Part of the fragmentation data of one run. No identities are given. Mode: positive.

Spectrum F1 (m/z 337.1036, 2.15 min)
peak_mz: 87.0661, 117.0538, 124.0450, 128.0356, 173.0620, 177.1420, 179.8951, 191.0306, 203.0179, 220.1346, 223.0779, 229.1516, 248.0451, 255.1000, 264.0643, 280.1481, 309.1196, 321.1772, 331.0092, 335.2044, 337.1036
rel_int: 7.1, 6.4, 10.0, 9.3, 9.3, 7.5, 5.7, 6.1, 5.7, 5.7, 6.4, 7.5, 8.2, 7.9, 6.4, 10.0, 4.6, 12.5, 5.7, 14.6, 100.0

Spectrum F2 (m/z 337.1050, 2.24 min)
peak_mz: 107.0497, 152.0717, 173.0157, 175.0767, 180.0997, 181.1002, 185.0901, 212.0950, 216.0342, 219.0261, 232.1413, 243.1770, 243.9693, 265.1173, 269.1648, 285.1419, 290.1347, 311.1746, 312.1026, 317.8794, 318.1094, 337.1007
rel_int: 6.4, 8.1, 5.3, 7.3, 7.8, 6.4, 5.0, 6.7, 8.9, 5.3, 15.4, 5.3, 6.4, 5.3, 7.0, 6.4, 5.3, 10.3, 7.0, 7.3, 4.7, 100.0

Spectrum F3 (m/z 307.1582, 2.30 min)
peak_mz: 88.0772, 89.0782, 97.0656, 107.0476, 131.1301, 132.0569, 147.0734, 147.1200, 149.0938, 162.0994, 171.0634, 189.0816, 190.0450, 191.1076, 207.0850, 217.0614, 252.0811, 262.0576, 264.1057, 271.1163, 278.0652, 279.0531
rel_int: 58.5, 42.8, 71.5, 64.9, 35.1, 42.8, 37.7, 70.2, 39.0, 35.1, 35.1, 59.7, 45.5, 36.3, 74.0, 100.0, 36.3, 54.5, 35.1, 44.2, 75.3, 46.8

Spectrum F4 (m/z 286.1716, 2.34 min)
peak_mz: 98.0579, 107.0488, 114.0934, 131.1268, 147.0441, 147.1225, 148.1274, 157.1889, 178.0803, 181.0705, 187.0374, 196.1113, 218.0686, 222.0960, 225.0897, 244.0588, 255.1041, 257.1286, 264.1547, 267.1068, 276.1653, 286.1718
rel_int: 13.6, 60.5, 9.4, 17.6, 10.8, 10.1, 12.2, 8.2, 10.6, 8.7, 19.3, 8.5, 12.7, 7.7, 21.8, 8.7, 8.0, 7.7, 7.7, 8.5, 10.8, 100.0

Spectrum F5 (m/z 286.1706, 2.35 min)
peak_mz: 107.0486, 113.0698, 114.1031, 129.1136, 131.0513, 147.0420, 147.1222, 159.0446, 178.0778, 187.0398, 189.0717, 191.0753, 207.0793, 220.0993, 225.0928, 247.0763, 251.0398, 264.1528, 277.1620, 284.1277, 284.1577, 286.1711
rel_int: 84.3, 10.4, 45.6, 16.3, 15.4, 13.8, 36.7, 35.6, 33.8, 24.3, 13.4, 15.2, 24.5, 22.2, 11.1, 15.4, 12.2, 10.4, 12.0, 10.4, 39.9, 100.0

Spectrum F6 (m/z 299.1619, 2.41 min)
peak_mz: 107.0493, 114.1023, 118.0416, 131.0471, 147.1239, 165.0670, 168.0544, 173.0992, 189.0595, 194.0741, 205.0622, 217.0503, 221.0600, 250.0616, 253.0928, 262.0587, 263.0705, 277.0800, 278.0573, 293.0814, 295.0927, 299.1600
rel_int: 59.5, 18.1, 11.5, 13.9, 100.0, 11.3, 17.7, 14.1, 22.4, 12.5, 21.2, 47.1, 18.1, 19.3, 17.4, 12.0, 16.5, 18.3, 41.7, 21.6, 59.8, 74.1

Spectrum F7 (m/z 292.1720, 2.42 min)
peak_mz: 107.0485, 114.1002, 115.1048, 131.1278, 132.1306, 137.0614, 157.1073, 161.0598, 178.0783, 189.0559, 205.0658, 207.0650, 217.0479, 222.0655, 223.0734, 235.0778, 255.1016, 263.0782, 277.0820, 278.0584, 283.1499, 292.1733
rel_int: 28.2, 25.6, 7.2, 48.3, 8.8, 17.0, 10.2, 11.1, 9.0, 9.5, 8.3, 9.2, 14.0, 7.1, 13.3, 10.3, 17.0, 13.6, 14.0, 12.9, 10.6, 100.0

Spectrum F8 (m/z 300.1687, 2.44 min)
peak_mz: 84.0830, 88.0731, 97.0778, 102.0908, 107.0496, 114.1024, 128.1096, 147.1257, 166.0689, 177.0544, 189.0506, 193.1360, 201.0556, 207.0770, 216.1233, 217.0545, 227.0829, 268.1078, 269.1415, 271.1628, 278.0540, 300.1713
rel_int: 13.0, 11.4, 14.3, 18.0, 24.9, 10.1, 8.8, 42.7, 12.7, 12.2, 13.8, 15.9, 9.3, 14.1, 16.7, 18.8, 13.5, 10.1, 9.3, 11.9, 13.3, 100.0

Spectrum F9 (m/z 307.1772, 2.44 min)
peak_mz: 108.0607, 114.1024, 130.0846, 131.1310, 137.0591, 145.0237, 147.0394, 158.9949, 165.0683, 186.0344, 194.0717, 201.0525, 217.0506, 234.0678, 251.7848, 252.1031, 274.1627, 278.0536, 278.1536, 293.0355, 298.1686, 307.1790
rel_int: 13.2, 18.9, 20.6, 44.3, 100.0, 21.5, 20.6, 13.6, 31.6, 19.3, 20.2, 23.2, 21.5, 17.5, 14.0, 15.4, 18.9, 14.5, 25.4, 17.1, 14.0, 81.2

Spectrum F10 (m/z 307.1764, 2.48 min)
peak_mz: 97.0730, 98.0593, 114.1000, 131.1304, 137.0590, 145.0304, 157.1083, 158.0383, 163.0570, 166.0898, 168.0519, 175.0565, 186.0300, 189.0546, 201.0587, 217.0502, 228.1178, 235.0955, 265.0880, 278.1517, 285.1551, 307.1765
rel_int: 15.5, 13.8, 26.9, 81.1, 100.0, 15.2, 55.2, 13.5, 14.5, 15.5, 16.9, 13.5, 15.9, 31.0, 14.5, 38.6, 20.3, 16.6, 21.4, 13.5, 15.9, 98.0

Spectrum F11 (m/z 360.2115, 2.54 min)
peak_mz: 75.0539, 80.0506, 85.0875, 91.0587, 104.1031, 120.0794, 167.0695, 169.1246, 201.1230, 202.1255, 224.0722, 230.1593, 244.0602, 262.0618, 265.0742, 282.7887, 287.0739, 311.0869, 323.1353, 327.1206, 336.1447, 351.1717
rel_int: 11.9, 11.9, 17.7, 12.4, 11.5, 13.3, 12.4, 12.4, 100.0, 32.3, 12.4, 18.1, 11.5, 14.6, 16.4, 21.2, 15.9, 12.8, 12.8, 12.4, 12.4, 12.8

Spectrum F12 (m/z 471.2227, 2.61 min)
peak_mz: 107.0467, 114.1009, 157.1054, 161.0630, 178.0775, 207.0793, 212.1209, 215.1432, 217.0482, 224.0634, 225.0855, 235.0749, 236.0802, 243.1283, 249.0989, 251.1649, 267.1016, 268.0970, 295.0969, 436.1823, 469.2034, 471.2254
rel_int: 14.0, 18.0, 9.1, 8.9, 11.8, 23.6, 8.6, 8.1, 19.7, 8.6, 10.6, 19.2, 9.9, 11.3, 9.6, 8.1, 11.3, 9.4, 42.1, 13.5, 20.9, 100.0

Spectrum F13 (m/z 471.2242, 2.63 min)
peak_mz: 98.0552, 129.0597, 144.0415, 157.1078, 166.1462, 202.0591, 217.0515, 226.0461, 235.0702, 257.0828, 259.0301, 295.0903, 304.1418, 313.1061, 331.1520, 386.1362, 387.1009, 418.0966, 426.2329, 469.0908, 469.2080, 471.2208
rel_int: 13.3, 17.5, 17.1, 20.4, 17.5, 15.2, 29.9, 13.7, 44.1, 19.4, 14.7, 13.7, 13.3, 17.5, 14.7, 14.7, 14.7, 25.1, 13.7, 16.1, 51.7, 100.0

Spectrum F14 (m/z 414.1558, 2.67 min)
peak_mz: 118.0856, 137.0321, 168.0547, 179.0329, 180.0340, 205.0650, 297.0763, 298.0789, 299.0897
rel_int: 4.3, 3.7, 5.3, 16.2, 4.4, 3.4, 100.0, 17.5, 10.7

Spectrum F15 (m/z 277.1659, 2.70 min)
peak_mz: 87.1003, 107.0491, 120.0850, 131.0557, 131.1258, 157.1128, 171.0499, 189.0708, 192.0950, 211.0960, 218.0695, 222.0748, 229.0783, 235.0844, 237.0945, 247.0723, 248.1453, 262.1339, 263.0779, 265.0954, 268.1614, 277.1674
rel_int: 53.5, 80.3, 57.7, 47.9, 66.2, 70.4, 43.7, 69.0, 45.1, 83.1, 67.6, 43.7, 38.0, 77.5, 62.0, 71.8, 40.8, 46.5, 100.0, 56.3, 42.3, 80.3

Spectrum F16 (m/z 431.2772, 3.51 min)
peak_mz: 93.0692, 95.0839, 132.0879, 151.0505, 154.0748, 177.0854, 193.0370, 215.1399, 244.1803, 252.0549, 271.0688, 321.2491, 325.0680, 355.2204, 355.2529, 356.2604, 369.1853, 374.2112, 412.2153, 412.3011, 429.2251, 431.2754
rel_int: 3.9, 4.1, 4.5, 3.8, 5.8, 4.3, 3.6, 3.6, 3.9, 3.6, 3.8, 4.6, 4.1, 5.3, 6.0, 5.5, 5.8, 3.8, 7.5, 3.6, 11.6, 100.0

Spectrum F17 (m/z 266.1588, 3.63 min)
peak_mz: 78.9634, 81.0685, 83.0836, 93.0785, 105.0692, 107.0848, 109.0808, 121.1006, 134.1090, 142.0662, 149.0852, 175.1505, 177.0839, 179.0487, 200.1542, 211.1429, 235.9710, 245.1393, 249.7706, 253.8819, 256.0771, 263.1689
rel_int: 61.2, 42.8, 55.1, 55.1, 65.3, 87.7, 57.1, 53.1, 42.8, 65.3, 46.9, 49.0, 42.8, 65.3, 63.3, 42.8, 57.1, 63.3, 51.0, 85.7, 95.9, 100.0

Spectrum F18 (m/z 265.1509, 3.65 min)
peak_mz: 83.0863, 109.1026, 128.9621, 147.1140, 167.0831, 175.1444, 180.0754, 205.0193, 216.8404, 218.1141, 232.1455, 233.1356, 236.1290, 245.1405, 246.1181, 246.1476, 253.2738, 254.1441, 254.8062, 256.1454, 263.1881, 265.1509
rel_int: 19.2, 14.8, 6.8, 8.1, 8.1, 5.9, 7.4, 7.2, 6.3, 6.5, 6.8, 15.9, 10.3, 36.0, 6.1, 9.4, 6.1, 100.0, 7.4, 10.5, 8.5, 12.4

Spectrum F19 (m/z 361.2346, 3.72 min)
peak_mz: 75.0454, 166.1003, 177.0068, 177.0862, 206.1239, 232.1212, 233.1584, 245.1576, 246.1539, 248.0748, 259.1526, 273.1868, 301.2160, 317.2075, 332.1931, 343.2259, 344.2193, 352.6958, 359.1894, 359.2328, 359.2638, 361.2349
rel_int: 8.1, 11.1, 10.5, 22.0, 10.5, 8.7, 14.2, 60.1, 10.5, 8.7, 24.1, 18.6, 8.7, 10.2, 18.9, 58.2, 10.5, 15.8, 9.9, 8.4, 14.9, 100.0

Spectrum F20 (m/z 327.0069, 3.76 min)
peak_mz: 98.9833, 116.9928, 127.1099, 159.1350, 165.0869, 174.9901, 175.1700, 175.9832, 176.9542, 176.9877, 193.0038, 212.2418, 243.1429, 251.0022, 251.1604, 253.0022, 270.1337, 272.1527, 275.0154, 277.2184, 285.2769, 303.2877
rel_int: 100.0, 4.8, 4.2, 5.3, 3.9, 89.5, 4.5, 4.7, 4.2, 13.1, 6.5, 6.2, 4.8, 35.3, 9.8, 31.7, 6.9, 5.3, 4.2, 4.5, 8.9, 5.3

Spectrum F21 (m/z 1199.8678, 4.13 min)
peak_mz: 357.2792, 358.2812, 413.2355, 415.2818, 416.2850, 417.2874, 431.2448, 433.2931, 434.2966, 449.2582, 611.4258, 804.5651, 807.5714, 808.5767
rel_int: 21.3, 5.8, 4.3, 100.0, 23.9, 6.6, 7.6, 18.8, 5.7, 11.7, 3.3, 3.4, 14.7, 6.6

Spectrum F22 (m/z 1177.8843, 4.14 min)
peak_mz: 161.1325, 175.1479, 215.1793, 275.1987, 357.2793, 358.2836, 375.2888, 376.2939, 393.3003, 749.5743, 785.5935, 786.5956
rel_int: 4.0, 3.2, 3.5, 3.4, 100.0, 21.7, 15.5, 4.0, 3.8, 3.7, 13.7, 7.2

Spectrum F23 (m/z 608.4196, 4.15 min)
peak_mz: 121.0987, 162.1426, 163.1128, 175.1463, 215.1738, 256.2105, 321.2527, 339.2728, 357.2788, 358.2803, 393.2100, 395.2089, 395.2292, 413.2384, 414.2394, 415.2640, 431.2502, 432.2492, 449.2585, 450.2620, 453.2455, 467.2684
rel_int: 10.8, 10.8, 8.8, 19.6, 8.3, 8.3, 11.0, 9.4, 99.3, 42.8, 11.2, 11.0, 10.3, 79.5, 13.2, 10.3, 62.8, 20.4, 100.0, 46.6, 9.4, 22.0

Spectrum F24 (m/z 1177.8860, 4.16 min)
peak_mz: 161.1316, 215.1794, 243.2084, 357.2791, 358.2822, 375.2887, 376.2907, 785.5933, 786.5943
rel_int: 3.7, 4.2, 3.4, 100.0, 20.0, 13.4, 3.3, 8.4, 5.2

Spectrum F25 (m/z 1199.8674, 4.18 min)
peak_mz: 415.2827, 416.2855, 417.2902, 433.2939, 434.2969, 807.5772, 808.5801
rel_int: 100.0, 25.7, 3.5, 15.1, 3.5, 21.2, 9.1

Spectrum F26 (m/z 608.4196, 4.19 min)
peak_mz: 135.1183, 149.1303, 161.1318, 182.1246, 357.2790, 358.2801, 394.2679, 395.2263, 396.2365, 403.2697, 412.2744, 413.2397, 414.2215, 421.2759, 431.2462, 432.2527, 449.2586, 450.2620, 467.2701, 468.2755, 599.4163, 608.4216
rel_int: 6.5, 8.7, 17.3, 6.8, 100.0, 19.4, 7.5, 29.0, 9.3, 6.6, 10.6, 46.2, 9.0, 8.5, 62.1, 6.6, 68.4, 15.2, 19.7, 7.7, 5.7, 11.2

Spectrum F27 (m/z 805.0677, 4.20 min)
peak_mz: 357.2779, 358.2811, 395.2252, 413.2342, 415.2814, 416.2852, 431.2467, 432.2492, 433.2911, 434.3001, 449.2568, 450.2685, 467.2689, 599.4165, 608.4216, 608.9201, 609.4208, 609.9283
rel_int: 24.4, 8.5, 6.5, 15.4, 100.0, 21.0, 17.4, 5.0, 14.8, 3.8, 17.7, 4.5, 6.5, 4.2, 25.2, 21.5, 14.0, 3.1

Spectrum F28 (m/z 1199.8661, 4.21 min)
peak_mz: 415.2825, 416.2851, 417.2881, 433.2920, 434.2973, 807.5756, 808.5788, 809.5800
rel_int: 100.0, 24.1, 3.2, 16.9, 4.8, 31.3, 12.0, 3.0

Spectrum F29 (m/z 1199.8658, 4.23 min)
peak_mz: 415.2823, 416.2861, 417.2874, 433.2912, 807.5781, 808.5820, 809.5728
rel_int: 100.0, 29.0, 3.9, 12.0, 24.0, 12.0, 4.2

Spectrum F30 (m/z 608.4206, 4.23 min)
peak_mz: 121.1015, 173.1228, 195.1348, 215.1801, 243.1248, 261.1304, 329.1253, 338.1156, 357.2804, 358.2856, 395.2303, 397.2072, 403.7577, 413.2321, 415.2471, 431.2431, 431.2905, 432.2619, 447.2367, 448.2486, 449.2550, 467.2740
rel_int: 11.8, 12.2, 26.2, 10.7, 12.5, 11.1, 12.2, 19.9, 99.3, 15.9, 25.8, 12.5, 20.3, 100.0, 14.8, 43.2, 12.5, 12.5, 24.4, 17.7, 38.4, 17.7
